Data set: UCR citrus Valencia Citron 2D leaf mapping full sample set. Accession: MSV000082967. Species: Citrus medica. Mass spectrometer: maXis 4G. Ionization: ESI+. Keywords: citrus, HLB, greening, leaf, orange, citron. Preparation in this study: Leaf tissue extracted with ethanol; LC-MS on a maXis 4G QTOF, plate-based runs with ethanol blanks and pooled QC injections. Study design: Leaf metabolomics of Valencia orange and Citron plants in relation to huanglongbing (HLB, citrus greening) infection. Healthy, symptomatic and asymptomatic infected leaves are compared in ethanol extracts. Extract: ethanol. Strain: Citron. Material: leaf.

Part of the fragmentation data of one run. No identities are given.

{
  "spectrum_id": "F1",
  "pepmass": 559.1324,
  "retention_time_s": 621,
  "mz": [559.139,557.255,447.098,428.935,408.862,390.974,373.104,300.081,299.061,226.038,225.040,210.928,161.130],
  "abundance": [100,5,6,9,10,10,14,7,18,22,8,10,9]
}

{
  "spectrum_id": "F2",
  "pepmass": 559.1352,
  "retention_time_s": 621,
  "mz": [559.134,484.900,459.697,418.932,386.773,374.092,373.103,372.107,357.103,357.003,300.052,285.009,267.186,225.116,225.038,224.059,223.076,81.033],
  "abundance": [100,3,3,3,3,3,14,3,3,4,3,3,3,4,7,3,6,4]
}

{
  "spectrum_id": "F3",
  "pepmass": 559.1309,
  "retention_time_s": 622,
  "mz": [559.130,555.303,554.341,421.762,375.071,374.098,373.105,357.061,299.030,287.013,282.052,267.024,241.871,225.080,225.052,197.040,151.044,80.948],
  "abundance": [100,3,3,3,3,3,11,10,4,4,3,3,4,4,6,4,3,3]
}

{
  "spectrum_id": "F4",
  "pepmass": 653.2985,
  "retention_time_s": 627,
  "mz": [653.297,594.280,577.277,567.267,566.260,565.246,547.231,537.254,521.255,504.251,503.247,493.279,456.100,449.200,380.201,338.123,322.147,277.140],
  "abundance": [100,4,4,7,16,36,7,6,13,5,19,5,4,4,5,4,4,4]
}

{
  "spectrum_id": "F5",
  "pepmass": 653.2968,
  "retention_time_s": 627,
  "mz": [653.296,595.285,567.237,566.247,565.244,537.247,535.286,521.255,503.234,493.256,477.189,475.201,435.177,420.232,405.310,397.017,297.163,297.127],
  "abundance": [100,5,4,19,39,3,5,9,5,6,4,3,3,3,4,3,3,3]
}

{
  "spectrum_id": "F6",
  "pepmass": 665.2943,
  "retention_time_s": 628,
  "mz": [665.301,648.284,647.277,601.276,575.269,573.248,517.224,487.214,484.192,463.216,459.205,453.210,423.109,322.132,315.202,279.073,188.044,79.053],
  "abundance": [16,14,54,9,8,100,15,12,9,11,8,8,8,8,9,10,9,8]
}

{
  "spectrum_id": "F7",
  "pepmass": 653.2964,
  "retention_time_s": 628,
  "mz": [653.298,651.313,607.260,597.341,594.265,566.269,566.223,565.247,504.246,503.236,492.219,488.226,487.019,479.246,478.201,464.468,461.236,407.217],
  "abundance": [100,6,10,7,6,6,5,45,8,7,8,6,5,5,6,5,5,7]
}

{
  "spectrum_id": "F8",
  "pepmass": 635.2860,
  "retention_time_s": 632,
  "mz": [635.294,576.290,575.265,547.271,521.231,521.190,517.228,491.217,475.213,474.209,457.176,448.226,447.219,446.215,433.198,419.203,295.975,248.092],
  "abundance": [100,13,34,12,10,9,15,12,16,10,11,9,16,17,14,14,10,10]
}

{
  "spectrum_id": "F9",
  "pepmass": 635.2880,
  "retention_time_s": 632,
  "mz": [635.289,614.163,607.291,576.261,575.269,531.236,491.211,487.214,461.184,446.216,445.199,433.202,419.214,375.186,299.187,250.884,180.067,99.046],
  "abundance": [100,7,4,16,12,5,6,9,6,6,8,5,4,4,6,5,5,4]
}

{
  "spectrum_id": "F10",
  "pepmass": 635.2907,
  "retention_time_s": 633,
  "mz": [635.285,592.268,576.262,575.264,547.278,525.960,508.407,501.243,487.217,474.194,448.927,447.211,446.201,445.199,419.228,374.153,252.119,233.069],
  "abundance": [100,11,14,15,10,9,10,9,8,8,9,9,25,8,9,8,8,9]
}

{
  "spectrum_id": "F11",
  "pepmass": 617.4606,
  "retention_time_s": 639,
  "mz": [617.465,611.280,551.755,550.209,547.827,469.340,400.256,369.076,310.146,276.988,254.964,220.973,176.146,121.103],
  "abundance": [100,7,5,4,7,6,6,7,7,7,8,9,9,6]
}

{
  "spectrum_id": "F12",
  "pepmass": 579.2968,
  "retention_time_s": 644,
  "mz": [579.299,562.293,561.293,523.282,513.068,462.219,461.228,460.231,459.224,441.917,435.217,430.164,417.182,414.233,407.946,248.988,195.084,159.067],
  "abundance": [100,9,15,7,5,8,13,7,6,6,7,5,6,7,6,5,5,5]
}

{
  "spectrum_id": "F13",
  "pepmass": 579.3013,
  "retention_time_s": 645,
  "mz": [579.300,562.292,561.285,533.249,524.312,505.261,494.830,482.374,463.218,460.195,449.264,449.203,445.211,435.222,434.230,431.189,368.856,225.103],
  "abundance": [100,4,10,4,4,5,3,3,5,5,3,3,6,3,3,3,3,3]
}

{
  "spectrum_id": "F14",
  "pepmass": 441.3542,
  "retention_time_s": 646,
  "mz": [441.357,439.851,301.013,193.083,99.082],
  "abundance": [100,3,4,2,4]
}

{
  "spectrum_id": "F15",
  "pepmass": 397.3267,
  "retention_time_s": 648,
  "mz": [397.330,335.148,333.017,295.192,244.991],
  "abundance": [100,6,9,7,8]
}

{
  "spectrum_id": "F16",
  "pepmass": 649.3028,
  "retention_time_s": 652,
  "mz": [649.301,603.280,577.269,575.266,549.282,547.261,547.228,483.966,476.199,475.224,459.178,448.215,447.219,446.209,445.184,390.165,277.177,80.947],
  "abundance": [100,11,20,42,12,15,18,10,14,10,10,15,16,12,10,11,11,11]
}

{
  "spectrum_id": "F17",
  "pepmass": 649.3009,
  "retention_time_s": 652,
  "mz": [649.301,621.311,577.272,576.271,575.259,534.264,531.251,525.184,518.177,503.239,493.263,487.222,457.266,447.209,435.197,431.193,417.213,398.316],
  "abundance": [100,12,18,19,43,10,12,9,11,9,10,11,10,17,10,14,14,10]
}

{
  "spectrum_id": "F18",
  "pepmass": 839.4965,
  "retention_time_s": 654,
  "mz": [839.498,614.477,613.483,600.364,581.289,580.268,551.736,516.090,467.320,375.254,353.262,334.308,313.280,211.027,173.983,165.129,164.918,149.014],
  "abundance": [100,12,57,8,10,14,10,8,13,13,17,8,11,12,9,8,10,8]
}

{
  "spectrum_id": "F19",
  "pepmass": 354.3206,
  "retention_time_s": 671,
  "mz": [339.256,331.300,330.153,314.296,313.295,307.906,295.282,277.906,249.203,236.990,229.074,219.191,182.066,180.915,131.089,83.081,79.023,77.006],
  "abundance": [8,100,10,10,18,9,14,8,8,12,8,15,11,8,11,8,10,10]
}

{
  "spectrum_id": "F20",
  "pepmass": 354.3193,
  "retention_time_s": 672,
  "mz": [354.317,334.068,332.293,331.304,314.290,283.969,273.226,271.244,267.876,265.072,262.905,223.090,213.172,200.853,161.088,153.166,149.102,121.067],
  "abundance": [78,12,20,100,10,12,10,9,9,12,14,11,9,10,16,10,12,9]
}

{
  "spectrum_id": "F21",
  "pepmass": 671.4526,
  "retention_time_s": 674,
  "mz": [671.448,667.529,594.174,582.584,579.016,566.322,551.303,480.192,422.243,392.214,391.210,337.180,335.181,333.206,267.038,221.106,214.163,206.906],
  "abundance": [100,5,7,7,10,5,5,7,9,5,28,6,26,11,6,8,5,9]
}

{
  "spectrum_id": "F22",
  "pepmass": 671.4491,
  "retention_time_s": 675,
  "mz": [671.457,668.416,550.207,544.155,521.185,499.905,497.014,486.046,456.323,392.198,391.214,391.184,362.994,324.812,264.251,251.123,250.222,180.996],
  "abundance": [100,13,6,6,8,7,8,7,10,6,12,8,8,10,7,8,6,5]
}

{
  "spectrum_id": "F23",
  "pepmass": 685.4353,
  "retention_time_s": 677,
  "mz": [685.441,683.333,683.077,622.017,563.049,552.279,496.270,481.499,431.164,391.216,353.274],
  "abundance": [100,6,4,6,7,7,6,12,8,6,7]
}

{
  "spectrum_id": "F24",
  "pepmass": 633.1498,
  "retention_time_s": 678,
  "mz": [633.148,447.096,431.095,415.041,373.090,372.100,371.124,371.096,358.054,357.061,356.064,355.075,284.817,261.225,249.183,231.179,223.069,101.069],
  "abundance": [100,3,3,3,6,4,3,3,2,5,3,3,3,2,2,3,3,2]
}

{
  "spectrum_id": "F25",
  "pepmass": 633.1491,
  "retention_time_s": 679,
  "mz": [633.147,525.095,447.080,446.989,445.117,381.182,373.109,371.116,336.262,301.048,296.201,285.009,255.037,226.076,225.062,224.057,223.061,203.030],
  "abundance": [100,4,4,5,4,5,15,4,4,4,4,12,6,5,4,5,7,5]
}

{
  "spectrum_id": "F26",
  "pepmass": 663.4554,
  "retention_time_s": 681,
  "mz": [663.455,660.487,647.291,608.418,607.398,552.326,551.331,496.268,495.274,440.207,439.205,383.144,327.078,308.117,251.050,153.071,133.102,90.978],
  "abundance": [100,11,9,11,14,21,56,38,67,9,52,71,34,9,13,10,9,13]
}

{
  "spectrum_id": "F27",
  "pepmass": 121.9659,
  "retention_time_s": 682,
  "mz": [121.965,107.011],
  "abundance": [100,9]
}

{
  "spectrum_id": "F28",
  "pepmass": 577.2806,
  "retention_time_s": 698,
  "mz": [577.283,550.293,549.286,504.240,503.244,503.197,476.222,462.192,461.199,460.229,447.199,433.839,422.235,421.240,420.234,419.226,417.215,406.212],
  "abundance": [78,30,100,13,96,10,10,13,14,12,8,8,13,21,9,8,15,24]
}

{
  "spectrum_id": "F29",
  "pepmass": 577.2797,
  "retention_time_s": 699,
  "mz": [577.277,550.293,549.289,504.247,503.242,488.224,476.227,473.187,462.198,461.192,434.236,433.189,421.233,420.228,407.221,406.213,402.181,391.187],
  "abundance": [79,12,100,19,63,21,16,14,8,15,11,8,46,8,9,26,8,7]
}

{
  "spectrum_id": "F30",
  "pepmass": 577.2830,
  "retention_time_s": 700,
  "mz": [577.283,575.498,551.293,550.292,549.291,521.246,504.246,503.241,476.255,476.224,475.211,461.196,460.222,422.243,406.217,405.210,392.047,302.816],
  "abundance": [100,5,4,13,38,4,11,13,4,4,6,6,5,5,6,4,3,4]
}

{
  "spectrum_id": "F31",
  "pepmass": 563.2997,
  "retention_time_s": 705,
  "mz": [563.304,535.300,535.276,534.259,507.279,461.241,449.220,448.225,447.221,436.249,435.251,434.200,433.244,433.204,419.215,406.212,405.203,404.182],
  "abundance": [100,18,21,14,19,8,8,15,32,9,17,15,14,23,12,11,23,8]
}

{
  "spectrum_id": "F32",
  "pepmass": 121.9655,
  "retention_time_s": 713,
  "mz": [121.965,98.953],
  "abundance": [100,5]
}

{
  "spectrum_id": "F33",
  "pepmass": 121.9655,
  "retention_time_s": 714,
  "mz": [121.966,103.953,100.945],
  "abundance": [100,4,5]
}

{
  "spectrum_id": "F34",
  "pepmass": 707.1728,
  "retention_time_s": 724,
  "mz": [707.172,705.478,621.121,520.963,413.882,373.097,372.095,360.033,356.064,301.061,300.066,299.061,298.991,283.061,268.982,225.074,225.037,138.088],
  "abundance": [100,7,5,7,5,7,9,7,11,8,6,19,5,6,5,7,5,5]
}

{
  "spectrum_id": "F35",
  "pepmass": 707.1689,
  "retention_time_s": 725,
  "mz": [707.171,696.534,446.118,445.119,406.840,374.101,373.099,372.097,361.027,360.029,357.075,356.064,301.057,300.066,299.048,227.030,225.046,147.043],
  "abundance": [100,2,2,3,2,2,6,3,2,2,3,5,4,3,3,2,3,3]
}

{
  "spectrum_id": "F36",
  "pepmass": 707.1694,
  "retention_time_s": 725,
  "mz": [707.169,695.722,661.758,556.028,537.418,447.142,447.127,373.105,372.102,360.024,334.830,297.942,267.006,243.943,226.066,225.048,223.066,193.976],
  "abundance": [100,2,2,2,2,3,3,3,5,2,2,2,2,2,2,3,2,2]
}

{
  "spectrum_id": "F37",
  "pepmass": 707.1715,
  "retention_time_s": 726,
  "mz": [707.172,677.691,546.949,539.135,447.117,445.122,435.819,430.094,388.665,373.107,372.321,362.774,356.070,323.150,299.072,268.976,224.065,223.065],
  "abundance": [100,4,3,4,4,7,5,4,5,9,4,4,4,3,9,4,5,4]
}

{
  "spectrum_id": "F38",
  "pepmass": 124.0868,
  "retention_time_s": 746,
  "mz": [124.086,120.973],
  "abundance": [100,1]
}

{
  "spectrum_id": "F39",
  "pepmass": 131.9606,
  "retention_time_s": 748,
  "mz": [131.964,123.968,121.965],
  "abundance": [18,5,100]
}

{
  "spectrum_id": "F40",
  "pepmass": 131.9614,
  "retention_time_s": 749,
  "mz": [131.959,123.967,122.970,121.967,103.955],
  "abundance": [21,12,8,100,11]
}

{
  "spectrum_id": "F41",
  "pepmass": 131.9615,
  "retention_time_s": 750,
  "mz": [131.960,121.964,102.956,97.007],
  "abundance": [29,100,8,12]
}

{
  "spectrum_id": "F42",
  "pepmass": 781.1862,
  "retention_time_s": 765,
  "mz": [781.191,779.506,447.113,431.083,429.106,374.088,373.099,372.104,371.096,355.073,353.161,299.059,296.890,282.118,225.041,224.064,209.002,190.903],
  "abundance": [100,4,6,4,3,3,10,4,6,8,3,12,4,3,13,6,4,3]
}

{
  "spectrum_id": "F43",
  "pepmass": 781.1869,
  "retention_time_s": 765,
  "mz": [781.188,447.110,374.104,373.095,372.098,371.108,361.027,357.069,356.068,355.067,300.069,298.087,297.083,283.059,267.001,225.043,223.065,149.046],
  "abundance": [100,4,3,9,8,7,4,3,4,5,4,3,3,3,3,7,5,3]
}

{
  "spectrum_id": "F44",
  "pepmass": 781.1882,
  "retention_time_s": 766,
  "mz": [781.188,779.222,446.125,445.119,374.102,373.097,372.109,371.097,361.022,357.063,356.070,355.069,355.045,301.072,299.062,267.005,224.064,223.059],
  "abundance": [100,3,4,3,4,8,4,9,3,5,6,4,3,3,4,4,5,4]
}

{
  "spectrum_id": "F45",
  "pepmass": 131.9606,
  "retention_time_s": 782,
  "mz": [131.961,123.969,122.965,121.966,115.960,90.055],
  "abundance": [14,7,12,100,6,10]
}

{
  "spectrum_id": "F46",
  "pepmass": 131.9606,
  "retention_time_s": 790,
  "mz": [123.963,121.965,121.944,116.977,106.014],
  "abundance": [8,100,5,13,12]
}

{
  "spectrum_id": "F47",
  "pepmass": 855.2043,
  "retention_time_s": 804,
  "mz": [855.203,447.120,446.125,445.118,373.097,372.100,371.101,357.065,356.073,355.068,301.064,300.063,299.061,297.077,285.012,267.006,225.045,223.065],
  "abundance": [100,9,11,6,18,27,30,13,9,16,6,14,20,7,7,7,9,8]
}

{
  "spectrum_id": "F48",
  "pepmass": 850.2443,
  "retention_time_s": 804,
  "mz": [446.119,445.120,429.085,371.102,359.022,357.069,355.069,300.062,299.059,297.080,286.009,285.009,281.051,267.009,226.042,225.042,223.060,149.044],
  "abundance": [38,23,27,75,59,19,80,31,100,35,27,40,21,19,28,62,42,29]
}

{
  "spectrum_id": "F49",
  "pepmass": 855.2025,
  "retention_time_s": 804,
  "mz": [855.204,447.119,446.115,445.118,431.087,373.098,372.098,371.100,360.029,357.069,356.073,355.072,301.065,300.066,285.007,267.000,225.046,223.069],
  "abundance": [100,12,23,11,9,16,12,28,9,8,10,26,14,10,12,12,11,17]
}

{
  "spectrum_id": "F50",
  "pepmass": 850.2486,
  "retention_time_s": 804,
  "mz": [446.129,445.115,429.087,373.081,372.100,371.101,359.035,356.072,355.068,301.056,299.060,297.080,286.009,285.010,281.052,266.997,225.042,223.062],
  "abundance": [17,35,31,28,50,100,32,27,84,24,79,16,19,31,45,17,25,18]
}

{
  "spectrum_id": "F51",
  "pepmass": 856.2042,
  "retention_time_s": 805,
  "mz": [856.207,523.140,521.122,447.127,446.121,439.209,431.089,374.095,373.093,372.103,371.106,360.031,359.023,356.070,301.061,295.893,225.067,167.055],
  "abundance": [100,9,9,13,10,7,7,8,25,9,18,8,9,15,7,9,15,8]
}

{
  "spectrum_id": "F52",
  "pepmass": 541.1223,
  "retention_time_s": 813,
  "mz": [541.120,538.557,521.142,421.045,378.119,367.218,343.040,337.909,301.059,299.062,284.698,282.292,225.062,209.088,169.051,165.076,137.098,107.965],
  "abundance": [100,7,9,7,8,6,7,8,13,13,8,8,7,12,8,8,8,6]
}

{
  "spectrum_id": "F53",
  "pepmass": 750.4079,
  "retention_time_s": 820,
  "mz": [712.370,711.382,710.381,709.378,696.359,695.352,694.344,693.345,631.442,523.200,521.221,487.187,449.122,351.070,271.079,237.102,219.089,191.141],
  "abundance": [13,44,36,100,4,6,14,18,5,4,6,5,6,6,5,7,4,6]
}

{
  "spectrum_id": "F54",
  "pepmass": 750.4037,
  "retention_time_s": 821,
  "mz": [713.378,712.380,711.441,711.376,710.385,709.381,696.357,695.365,694.344,693.339,521.221,505.184,473.148,471.156,333.066,299.023,237.105,219.088],
  "abundance": [3,16,3,47,35,100,3,9,4,6,2,2,2,2,4,2,2,3]
}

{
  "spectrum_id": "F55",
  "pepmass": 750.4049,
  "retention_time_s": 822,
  "mz": [750.415,713.374,712.382,711.378,710.383,709.379,696.354,695.354,694.352,693.348,653.321,487.181,387.208,333.063,331.148,219.092],
  "abundance": [3,2,16,43,39,100,3,6,8,14,2,3,5,3,4,2]
}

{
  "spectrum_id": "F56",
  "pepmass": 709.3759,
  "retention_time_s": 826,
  "mz": [709.378,706.472,696.350,694.343,693.358,670.343,575.399,567.975,521.230,410.245,402.036,365.177,317.048,269.101,261.184,197.077,173.990,97.064],
  "abundance": [100,12,19,12,38,10,13,9,10,14,11,9,15,11,13,10,10,10]
}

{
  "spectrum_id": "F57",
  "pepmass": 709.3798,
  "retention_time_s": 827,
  "mz": [709.376,693.357,693.306,655.316,653.305,637.293,553.099,487.743,474.195,473.187,409.247,401.176,349.086,331.157,330.158,315.057,303.027,182.044],
  "abundance": [100,12,22,12,13,13,10,8,9,9,9,8,10,9,9,10,11,10]
}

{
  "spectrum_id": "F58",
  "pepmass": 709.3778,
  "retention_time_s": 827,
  "mz": [709.376,705.436,695.366,694.344,693.342,679.319,678.310,630.697,573.170,471.109,329.158,281.063,221.105,211.086,204.915,175.023,148.998,122.032],
  "abundance": [100,8,17,13,30,9,12,8,8,9,11,8,9,7,13,10,8,9]
}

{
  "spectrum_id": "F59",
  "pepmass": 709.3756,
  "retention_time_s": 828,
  "mz": [709.379,706.309,705.967,696.349,695.342,695.294,677.322,621.381,522.156,503.218,388.206,387.216,369.191,332.147,317.044,282.813,273.071,177.017],
  "abundance": [100,7,7,9,8,6,7,7,6,6,7,16,9,6,8,7,7,7]
}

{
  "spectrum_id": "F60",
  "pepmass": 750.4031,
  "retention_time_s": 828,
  "mz": [713.380,712.379,711.375,710.380,709.376,696.346,695.345,694.347,693.345,653.312,487.179,471.147,387.207,333.064,331.144,219.092],
  "abundance": [2,15,44,41,100,3,6,7,17,3,2,3,2,2,4,4]
}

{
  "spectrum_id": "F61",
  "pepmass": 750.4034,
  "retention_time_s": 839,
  "mz": [712.382,711.379,710.382,709.379,696.362,695.339,694.346,693.362,679.314,653.311,490.168,387.205,354.160,332.154,331.156,219.088,189.047,162.906],
  "abundance": [19,54,27,100,4,9,15,8,5,5,4,10,4,4,7,6,4,4]
}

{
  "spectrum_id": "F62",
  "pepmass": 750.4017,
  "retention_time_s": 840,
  "mz": [712.377,711.378,710.380,709.374,696.361,695.336,694.351,693.352,523.239,516.189,471.156,387.202,367.221,331.142,317.030,204.074,181.053,173.134],
  "abundance": [19,52,49,100,8,7,12,18,7,6,16,9,8,7,9,8,9,7]
}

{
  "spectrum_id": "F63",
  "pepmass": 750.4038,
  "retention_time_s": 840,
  "mz": [713.396,712.373,711.375,710.379,709.371,695.341,695.287,694.359,693.339,655.300,473.157,332.075,305.099,299.029,273.074,256.836,253.064,167.096],
  "abundance": [15,20,54,46,100,22,16,11,35,11,12,11,10,11,10,10,13,14]
}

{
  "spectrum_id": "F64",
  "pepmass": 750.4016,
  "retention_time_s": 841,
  "mz": [713.367,712.393,711.376,710.379,709.379,708.312,693.345,657.843,653.306,487.190,361.032,331.148,317.053,300.014,211.127,211.088,203.074,203.052],
  "abundance": [9,18,35,27,100,9,13,8,8,8,8,9,10,7,8,8,8,7]
}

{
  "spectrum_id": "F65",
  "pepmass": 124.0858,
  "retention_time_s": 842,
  "mz": [124.086,124.034,123.964,123.934,123.089,123.058,122.962],
  "abundance": [100,4,26,2,9,1,2]
}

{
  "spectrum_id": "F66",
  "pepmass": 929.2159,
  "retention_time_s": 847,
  "mz": [929.222,913.830,502.279,446.104,445.129,373.099,372.098,371.092,357.065,355.062,300.059,299.058,266.095,225.043,209.011,179.035,167.052,149.039],
  "abundance": [100,14,22,15,13,24,42,26,25,16,16,61,13,27,13,12,23,16]
}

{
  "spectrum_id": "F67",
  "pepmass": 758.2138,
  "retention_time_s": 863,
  "mz": [758.221,505.103,504.107,503.113,431.081,429.084,415.037,396.777,359.025,355.070,300.053,299.057,285.018,268.975,241.086,239.091,149.042,147.063],
  "abundance": [100,18,17,18,19,25,22,12,31,19,13,40,12,12,13,19,26,15]
}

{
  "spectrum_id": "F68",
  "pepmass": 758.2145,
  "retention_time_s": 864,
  "mz": [758.220,505.105,504.105,503.104,430.077,417.016,415.061,359.026,341.013,301.061,300.061,299.094,299.061,295.108,281.055,239.093,225.041,167.046],
  "abundance": [100,24,25,44,12,13,14,12,10,17,16,13,37,12,11,39,23,12]
}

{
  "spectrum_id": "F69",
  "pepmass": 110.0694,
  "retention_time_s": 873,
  "mz": [110.070,106.014,87.005],
  "abundance": [100,8,7]
}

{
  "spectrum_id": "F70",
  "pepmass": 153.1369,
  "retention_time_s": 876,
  "mz": [153.136,135.053,123.961,112.085,111.089],
  "abundance": [100,11,7,10,7]
}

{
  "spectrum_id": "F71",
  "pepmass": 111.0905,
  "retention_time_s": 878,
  "mz": [111.090,109.018,107.013,106.081,106.014,105.925,100.014,98.005,97.008,92.947,89.999,89.002,88.005,78.998],
  "abundance": [54,13,6,8,38,3,9,9,100,8,8,12,72,10]
}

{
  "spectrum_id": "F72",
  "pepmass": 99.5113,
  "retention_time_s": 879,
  "mz": [98.007,97.009,96.973,92.942,89.002,88.004,78.997],
  "abundance": [27,100,8,7,26,47,7]
}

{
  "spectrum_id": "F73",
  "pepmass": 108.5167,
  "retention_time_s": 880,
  "mz": [107.016,106.018,98.013,97.009,96.009,89.948,80.927],
  "abundance": [7,12,100,14,13,4,3]
}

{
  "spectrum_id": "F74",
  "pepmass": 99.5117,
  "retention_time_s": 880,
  "mz": [98.009,97.009,89.003,88.004,78.999,74.943],
  "abundance": [14,100,6,40,8,2]
}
